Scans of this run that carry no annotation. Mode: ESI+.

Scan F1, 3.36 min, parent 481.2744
{245.036, 100}

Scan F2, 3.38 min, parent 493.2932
{98.097, 6}  {100.078, 9}  {112.113, 13}  {119.049, 17}  {120.062, 10}  {129.102, 6}  {129.142, 11}  {145.029, 7}  {155.119, 41}  {214.189, 13}  {229.202, 36}  {247.076, 7}  {251.073, 40}  {265.087, 100}  {266.089, 13}  {419.196, 22}  {450.240, 11}  {464.261, 13}

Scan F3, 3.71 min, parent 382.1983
{324.930, 51}  {331.206, 100}  {339.052, 60}  {379.172, 53}

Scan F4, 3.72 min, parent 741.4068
{199.096, 100}  {220.089, 86}  {227.159, 81}  {264.960, 96}  {362.705, 94}

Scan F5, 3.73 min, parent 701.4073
{602.024, 36}  {622.010, 20}  {644.010, 100}  {698.369, 45}  {699.360, 24}

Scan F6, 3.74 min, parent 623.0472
{331.956, 7}  {353.954, 6}  {393.973, 16}  {413.975, 11}  {415.975, 18}  {455.990, 18}  {457.985, 6}  {475.997, 20}  {477.990, 36}  {540.007, 100}  {541.007, 14}  {558.018, 31}

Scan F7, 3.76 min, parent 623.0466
{289.944, 5}  {291.939, 5}  {331.953, 9}  {351.960, 5}  {353.955, 4}  {393.971, 17}  {413.978, 8}  {415.972, 14}  {455.987, 18}  {457.983, 6}  {475.995, 19}  {477.989, 38}  {540.007, 100}  {541.007, 10}  {558.017, 34}  {559.020, 6}

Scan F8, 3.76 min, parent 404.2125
{188.921, 100}  {305.158, 62}  {394.785, 63}  {402.190, 74}

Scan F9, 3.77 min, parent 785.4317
{679.606, 100}  {782.527, 95}

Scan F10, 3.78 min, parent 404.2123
{69.032, 100}  {147.120, 82}  {213.164, 82}  {300.922, 89}  {343.132, 99}  {379.181, 90}

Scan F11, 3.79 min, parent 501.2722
{111.052, 30}  {215.136, 39}  {353.966, 39}  {498.254, 100}  {498.755, 62}

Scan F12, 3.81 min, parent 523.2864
{89.060, 62}  {201.124, 56}  {263.191, 47}  {389.180, 42}  {422.833, 50}  {520.262, 100}  {520.753, 46}  {521.271, 68}

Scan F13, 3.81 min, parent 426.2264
{214.919, 76}  {423.718, 100}

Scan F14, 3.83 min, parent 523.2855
{89.060, 37}  {133.089, 35}  {174.136, 25}  {178.114, 25}  {201.125, 34}  {463.039, 26}  {520.261, 96}  {520.765, 100}

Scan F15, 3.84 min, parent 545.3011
{133.087, 21}  {177.112, 17}  {542.276, 100}  {542.781, 22}  {543.291, 35}

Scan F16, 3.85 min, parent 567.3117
{134.090, 36}  {201.118, 48}  {307.136, 35}  {421.207, 35}  {470.838, 36}  {498.290, 35}  {564.288, 100}  {564.794, 87}  {565.284, 88}

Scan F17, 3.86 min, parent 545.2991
{156.049, 14}  {349.187, 14}  {393.204, 18}  {419.237, 18}  {494.999, 20}  {542.273, 100}  {542.774, 77}

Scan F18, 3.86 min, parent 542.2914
{89.060, 97}  {133.086, 76}  {391.089, 66}  {393.207, 100}  {534.300, 69}

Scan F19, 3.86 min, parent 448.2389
{360.080, 100}  {366.951, 98}  {395.958, 98}

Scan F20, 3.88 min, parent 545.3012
{89.060, 61}  {99.044, 22}  {133.005, 24}  {133.087, 76}  {134.093, 37}  {155.072, 26}  {173.089, 43}  {177.113, 29}  {229.161, 19}  {238.088, 19}  {243.121, 23}  {375.211, 25}  {401.959, 30}  {542.279, 100}  {542.780, 55}  {543.285, 69}

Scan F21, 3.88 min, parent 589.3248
{449.815, 44}  {553.879, 48}  {586.043, 65}  {586.306, 100}  {586.800, 67}

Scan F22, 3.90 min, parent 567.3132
{87.043, 15}  {89.062, 18}  {116.073, 10}  {133.087, 57}  {177.114, 32}  {195.120, 14}  {206.111, 10}  {215.152, 12}  {239.152, 13}  {271.061, 68}  {272.063, 12}  {339.169, 10}  {410.149, 12}  {453.327, 10}  {564.290, 100}  {564.790, 57}  {565.151, 12}  {565.299, 21}

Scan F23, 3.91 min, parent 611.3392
{280.993, 25}  {436.084, 29}  {518.075, 26}  {608.318, 100}  {608.818, 76}  {609.328, 56}

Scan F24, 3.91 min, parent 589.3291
{89.063, 27}  {133.087, 17}  {331.167, 18}  {393.211, 16}  {436.663, 16}  {447.131, 14}  {586.303, 100}  {586.803, 72}  {587.311, 32}  {587.807, 18}

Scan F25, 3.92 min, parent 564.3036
{72.081, 4}  {87.045, 10}  {89.060, 39}  {99.044, 6}  {111.044, 5}  {113.061, 6}  {133.087, 35}  {155.071, 5}  {173.080, 4}  {177.112, 12}  {226.952, 4}  {239.151, 5}  {271.061, 100}  {272.065, 11}  {393.217, 6}  {437.237, 5}  {446.867, 4}  {490.828, 4}

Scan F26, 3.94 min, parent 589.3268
{89.061, 14}  {133.089, 19}  {177.112, 23}  {201.115, 7}  {217.106, 8}  {229.153, 7}  {283.175, 7}  {421.217, 6}  {436.460, 7}  {586.307, 100}  {586.665, 7}  {586.804, 54}  {587.304, 22}  {587.821, 7}

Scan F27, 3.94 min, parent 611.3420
{89.060, 26}  {133.086, 94}  {134.089, 19}  {177.112, 33}  {221.139, 19}  {229.160, 25}  {231.132, 18}  {244.131, 17}  {287.150, 23}  {301.077, 17}  {415.249, 21}  {558.900, 17}  {608.315, 97}  {608.819, 100}  {609.167, 20}  {609.818, 27}

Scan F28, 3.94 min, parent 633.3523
{133.087, 28}  {349.184, 23}  {391.212, 23}  {506.396, 22}  {571.738, 21}  {574.997, 23}  {586.014, 23}  {630.321, 42}  {630.784, 24}  {630.830, 36}  {631.315, 100}

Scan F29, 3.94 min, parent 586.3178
{89.059, 100}  {117.094, 38}  {133.085, 91}  {175.094, 41}  {177.109, 69}  {244.127, 33}  {287.149, 48}  {371.224, 31}  {375.205, 34}  {393.219, 39}  {415.207, 31}

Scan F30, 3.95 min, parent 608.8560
{87.045, 82}  {133.088, 95}  {175.096, 41}  {195.127, 100}  {211.112, 48}  {327.198, 47}  {362.189, 42}  {437.238, 39}  {531.271, 42}

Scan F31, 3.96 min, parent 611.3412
{89.060, 19}  {90.063, 5}  {133.088, 16}  {134.091, 4}  {173.081, 6}  {177.134, 4}  {217.108, 4}  {221.141, 7}  {276.165, 4}  {327.208, 4}  {393.218, 5}  {608.316, 100}  {608.817, 49}  {609.319, 17}  {609.833, 4}

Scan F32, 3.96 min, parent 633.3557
{133.086, 78}  {177.110, 39}  {283.178, 43}  {284.182, 36}  {286.029, 34}  {375.210, 34}  {574.376, 45}  {620.820, 36}  {622.025, 51}  {629.982, 35}  {630.323, 100}  {630.835, 77}  {631.333, 68}

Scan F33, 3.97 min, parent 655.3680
{133.085, 42}  {243.121, 42}  {556.860, 40}  {622.026, 58}  {622.078, 40}  {652.338, 100}  {652.837, 43}  {653.339, 58}

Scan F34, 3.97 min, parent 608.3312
{73.065, 29}  {89.060, 45}  {133.085, 100}  {219.128, 25}  {232.137, 21}  {243.130, 20}  {457.829, 25}  {470.835, 23}  {520.158, 19}  {600.325, 29}  {605.343, 21}  {606.354, 24}

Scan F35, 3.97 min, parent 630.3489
{89.060, 85}  {133.085, 100}  {201.115, 56}  {376.207, 47}  {384.874, 48}  {393.215, 57}  {437.248, 68}  {462.991, 53}  {619.306, 67}

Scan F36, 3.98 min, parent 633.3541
{89.061, 38}  {113.058, 8}  {133.086, 69}  {177.113, 21}  {188.100, 8}  {261.131, 9}  {265.134, 8}  {433.204, 9}  {437.236, 9}  {500.173, 8}  {501.271, 7}  {549.181, 8}  {622.014, 11}  {622.349, 16}  {630.327, 100}  {630.836, 80}  {631.346, 36}  {631.830, 18}

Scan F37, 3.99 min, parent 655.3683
{89.061, 41}  {113.061, 23}  {133.088, 34}  {177.114, 24}  {287.141, 19}  {375.201, 26}  {437.226, 18}  {482.272, 19}  {518.825, 18}  {622.027, 18}  {645.821, 20}  {652.350, 100}  {652.851, 47}  {653.339, 22}  {653.412, 19}

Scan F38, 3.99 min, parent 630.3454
{89.061, 24}  {133.088, 100}  {177.113, 57}  {219.124, 26}  {228.132, 25}  {261.131, 36}  {288.920, 32}  {313.180, 33}  {375.650, 26}  {437.238, 32}  {525.299, 25}  {622.337, 37}  {628.212, 35}

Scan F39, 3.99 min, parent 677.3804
{611.339, 31}  {622.019, 23}  {674.353, 100}  {674.865, 74}

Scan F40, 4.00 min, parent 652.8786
{89.061, 67}  {133.087, 53}  {177.112, 100}  {229.157, 93}  {261.133, 44}  {349.184, 73}  {371.228, 53}  {393.215, 53}  {424.268, 42}  {482.263, 80}  {500.280, 47}  {633.350, 43}  {651.358, 48}

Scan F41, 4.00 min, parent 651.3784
{89.060, 87}  {133.085, 91}  {261.128, 84}  {324.890, 71}  {341.185, 74}  {387.192, 69}  {445.475, 79}  {482.264, 70}  {622.015, 100}

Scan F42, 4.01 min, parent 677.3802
{133.086, 31}  {164.107, 15}  {187.111, 17}  {287.158, 16}  {305.156, 19}  {428.210, 20}  {622.031, 35}  {674.360, 100}  {674.853, 43}  {675.351, 51}  {675.853, 24}

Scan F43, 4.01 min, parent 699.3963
{565.767, 15}  {633.339, 21}  {633.843, 20}  {644.010, 100}  {668.839, 18}  {688.888, 16}  {696.357, 38}  {696.870, 31}  {697.882, 19}

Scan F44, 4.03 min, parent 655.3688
{89.060, 36}  {133.087, 27}  {155.072, 9}  {177.111, 10}  {239.145, 6}  {243.128, 8}  {245.131, 8}  {283.167, 7}  {338.184, 6}  {375.193, 6}  {415.261, 6}  {543.881, 8}  {622.047, 9}  {630.330, 8}  {652.342, 100}  {652.844, 66}  {653.340, 37}  {653.848, 11}

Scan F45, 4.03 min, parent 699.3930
{134.088, 18}  {283.187, 12}  {331.173, 16}  {630.939, 12}  {644.014, 100}  {696.384, 41}  {696.868, 50}  {697.360, 13}  {697.862, 21}

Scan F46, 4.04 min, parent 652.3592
{89.060, 96}  {133.087, 100}  {177.115, 74}  {243.120, 35}  {269.141, 22}  {323.171, 23}  {331.169, 20}  {349.185, 27}  {419.235, 26}  {533.748, 20}  {573.860, 22}  {597.335, 23}  {634.350, 26}  {644.366, 48}

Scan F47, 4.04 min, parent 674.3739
{89.058, 50}  {133.088, 100}  {177.110, 77}  {217.106, 54}  {331.185, 43}

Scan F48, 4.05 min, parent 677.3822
{89.061, 29}  {131.080, 10}  {133.087, 37}  {177.113, 24}  {195.120, 8}  {199.100, 9}  {221.138, 18}  {261.129, 11}  {287.150, 8}  {305.151, 9}  {371.225, 9}  {393.210, 8}  {622.022, 10}  {666.368, 13}  {674.356, 100}  {674.861, 45}  {675.363, 16}  {675.855, 14}

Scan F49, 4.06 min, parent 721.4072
{133.087, 86}  {177.112, 81}  {331.171, 63}  {477.239, 61}  {700.350, 47}  {718.379, 74}  {718.884, 100}  {719.388, 54}  {719.885, 83}

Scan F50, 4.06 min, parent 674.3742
{89.059, 92}  {133.085, 100}  {163.079, 47}  {166.096, 32}  {177.113, 70}  {221.137, 62}  {239.148, 33}  {419.231, 35}  {481.261, 37}  {551.311, 35}  {565.836, 31}  {666.884, 43}

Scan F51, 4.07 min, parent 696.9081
{89.059, 48}  {133.087, 100}  {177.110, 30}  {221.119, 25}  {221.137, 30}  {243.125, 29}  {437.230, 26}  {481.264, 34}  {510.987, 27}  {590.352, 40}  {688.894, 27}

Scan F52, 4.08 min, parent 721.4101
{89.065, 29}  {133.086, 100}  {177.104, 27}  {539.972, 29}  {622.039, 36}  {718.384, 78}  {718.882, 90}

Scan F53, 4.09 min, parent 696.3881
{133.084, 100}  {177.114, 94}  {261.131, 29}  {287.149, 28}  {364.212, 25}  {509.499, 26}  {525.290, 24}  {558.829, 29}  {622.031, 52}  {689.384, 24}

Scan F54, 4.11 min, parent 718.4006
{87.045, 38}  {133.087, 100}  {177.112, 83}  {243.123, 40}  {419.233, 37}  {622.035, 43}  {716.250, 38}

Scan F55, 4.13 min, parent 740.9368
{133.088, 86}  {331.176, 43}  {536.506, 49}  {644.012, 100}  {681.828, 51}  {732.420, 43}

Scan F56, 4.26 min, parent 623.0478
{331.952, 6}  {351.962, 9}  {353.955, 5}  {393.973, 15}  {413.979, 12}  {415.973, 13}  {455.986, 18}  {475.995, 19}  {477.991, 37}  {540.006, 100}  {541.013, 9}  {558.018, 29}

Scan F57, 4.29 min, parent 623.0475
{289.944, 5}  {331.954, 6}  {351.961, 6}  {353.957, 6}  {393.973, 14}  {413.976, 9}  {415.975, 11}  {455.987, 11}  {457.986, 4}  {475.995, 16}  {477.989, 32}  {478.979, 4}  {540.006, 100}  {541.010, 10}  {558.014, 31}  {559.023, 4}

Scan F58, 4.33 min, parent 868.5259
{108.951, 100}  {707.466, 98}

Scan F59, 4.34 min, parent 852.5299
{644.029, 100}  {757.760, 86}  {850.530, 83}

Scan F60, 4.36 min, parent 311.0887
{65.039, 5}  {80.050, 4}  {92.050, 47}  {93.054, 3}  {108.045, 72}  {109.048, 5}  {110.061, 6}  {126.068, 3}  {127.051, 8}  {141.054, 12}  {154.062, 22}  {155.069, 6}  {156.012, 21}  {156.077, 100}  {157.081, 7}  {173.058, 14}  {218.023, 6}  {245.103, 9}

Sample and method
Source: Homo sapiens
Mass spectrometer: maXis
Preparation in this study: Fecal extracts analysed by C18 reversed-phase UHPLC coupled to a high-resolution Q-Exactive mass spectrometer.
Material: feces
Clinical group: Crohn's disease
Title: IBD Severity Part 2 Human Samples
Repository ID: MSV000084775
